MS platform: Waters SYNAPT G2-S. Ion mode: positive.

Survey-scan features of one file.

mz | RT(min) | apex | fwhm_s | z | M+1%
474.833 | 2.11 | 2.5e2 | 22 | - | -
142.994 | 2.11 | 2.2e2 | 11 | - | -
123.041 | 2.11 | 1.8e2 | 12 | - | -
131.951 | 2.11 | 1.6e2 | 5 | - | -
261.908 | 2.11 | 1.4e2 | 14 | - | -
258.946 | 2.13 | 5.8e2 | 9 | - | -
121.028 | 2.13 | 2.1e2 | 11 | - | -
369.085 | 2.13 | 1.3e2 | 9 | - | -
175.131 | 2.15 | 4.4e2 | 14 | - | -
130.018 | 2.15 | 3.4e2 | 39 | - | -
623.503 | 2.15 | 2.2e2 | 19 | - | -
196.961 | 2.15 | 2.2e2 | 11 | - | -
98.971 | 2.15 | 1.9e2 | 21 | - | -
233.931 | 2.15 | 1.8e2 | 11 | - | -
185.024 | 2.15 | 1.7e2 | 14 | - | -
277.125 | 2.15 | 1.7e2 | 7 | - | -
432.851 | 2.15 | 1.4e2 | 6 | - | -
215.923 | 2.16 | 5.2e2 | 9 | - | -
375.854 | 2.16 | 4.2e2 | 10 | - | -
208.984 | 2.16 | 3.8e2 | 6 | - | -
328.892 | 2.16 | 2.5e2 | 7 | - | -
314.927 | 2.16 | 2.3e2 | 11 | - | -
259.967 | 2.16 | 2.1e2 | 10 | - | -
275.889 | 2.18 | 7.7e2 | 4 | - | -
234.952 | 2.18 | 6.8e2 | 35 | - | -
363.197 | 2.18 | 2.7e2 | 8 | - | -
272.946 | 2.18 | 2.4e2 | 14 | - | -
300.912 | 2.18 | 1.5e2 | 12 | - | -
174.985 | 2.20 | 4.4e2 | 6 | - | -
258.888 | 2.20 | 2.9e2 | 13 | - | -
172.956 | 2.20 | 1.7e2 | 10 | - | -
286.932 | 2.21 | 6.7e2 | 54 | - | -
146.997 | 2.21 | 5.4e2 | 27 | - | -
168.014 | 2.21 | 2.6e2 | 12 | - | -
212.018 | 2.21 | 2.2e2 | 7 | - | -
95.974 | 2.21 | 1.9e2 | 12 | - | -
246.862 | 2.23 | 4.6e2 | 14 | - | -
362.871 | 2.23 | 3.1e2 | 12 | - | -
297.877 | 2.23 | 2.8e2 | 7 | - | -
70.958 | 2.23 | 2.4e2 | 10 | - | -
266.910 | 2.23 | 2.3e2 | 5 | - | -
145.931 | 2.23 | 1.9e2 | 6 | - | -
178.132 | 2.23 | 1.8e2 | 9 | - | -
239.968 | 2.23 | 1.8e2 | 5 | - | -
284.890 | 2.25 | 5.2e2 | 12 | - | -
360.851 | 2.25 | 4.1e2 | 8 | - | -
287.889 | 2.25 | 4.0e2 | 26 | - | -
364.912 | 2.25 | 3.4e2 | 6 | - | -
318.866 | 2.25 | 3.3e2 | 20 | - | -
273.955 | 2.25 | 2.8e2 | 18 | - | -
159.117 | 2.25 | 2.7e2 | 8 | - | -
141.970 | 2.25 | 2.5e2 | 13 | - | -
412.859 | 2.27 | 4.7e2 | 18 | - | -
192.941 | 2.27 | 4.0e2 | 32 | - | -
137.988 | 2.27 | 3.1e2 | 19 | - | -
152.002 | 2.27 | 2.8e2 | 15 | - | -
418.880 | 2.28 | 4.1e2 | 34 | - | -
152.953 | 2.28 | 3.7e2 | 22 | - | -
302.902 | 2.28 | 3.5e2 | 6 | - | -
195.958 | 2.28 | 3.0e2 | 30 | - | -
140.997 | 2.28 | 2.4e2 | 22 | - | -
100.957 | 2.28 | 2.0e2 | 7 | - | -
232.894 | 2.28 | 1.9e2 | 10 | - | -
154.982 | 2.28 | 1.8e2 | 9 | - | -
130.967 | 2.30 | 7.9e2 | 19 | - | -
216.942 | 2.30 | 6.4e2 | 7 | - | -
387.926 | 2.30 | 3.3e2 | 32 | - | -
216.952 | 2.30 | 2.7e2 | 23 | - | -
132.977 | 2.30 | 2.3e2 | 32 | - | -
108.959 | 2.30 | 1.8e2 | 10 | - | -
129.953 | 2.32 | 3.1e2 | 13 | - | -
328.259 | 2.32 | 2.6e2 | 10 | - | -
153.998 | 2.32 | 2.5e2 | 25 | - | -
328.889 | 2.32 | 2.5e2 | 17 | - | -
60.987 | 2.32 | 1.5e2 | 12 | - | -
927.747 | 2.33 | 4.2e2 | 7 | - | -
224.955 | 2.33 | 3.4e2 | 14 | - | -
164.128 | 2.33 | 2.5e2 | 14 | - | -
175.133 | 2.33 | 2.1e2 | 10 | - | -
300.917 | 2.35 | 3.7e2 | 15 | - | -
89.941 | 2.35 | 3.4e2 | 22 | - | -
264.963 | 2.35 | 3.1e2 | 27 | - | -
259.969 | 2.35 | 2.5e2 | 11 | - | -
280.984 | 2.35 | 2.3e2 | 14 | - | -
309.948 | 2.35 | 2.3e2 | 14 | - | -
292.073 | 2.35 | 2.2e2 | 11 | - | -
98.962 | 2.35 | 2.0e2 | 12 | - | -
115.980 | 2.35 | 2.0e2 | 11 | - | -
364.909 | 2.37 | 5.2e2 | 13 | - | -
234.949 | 2.37 | 4.8e2 | 15 | - | -
223.989 | 2.37 | 2.6e2 | 39 | - | -
163.941 | 2.37 | 2.6e2 | 12 | - | -
280.987 | 2.37 | 2.2e2 | 13 | - | -
130.983 | 2.37 | 2.0e2 | 11 | - | -
169.978 | 2.37 | 1.9e2 | 14 | - | -
261.132 | 2.40 | 1.0e3 | 20 | - | -
286.922 | 2.40 | 3.8e2 | 20 | - | -
112.956 | 2.40 | 2.9e2 | 51 | - | -
190.995 | 2.40 | 2.9e2 | 27 | - | -
155.973 | 2.40 | 2.8e2 | 14 | - | -
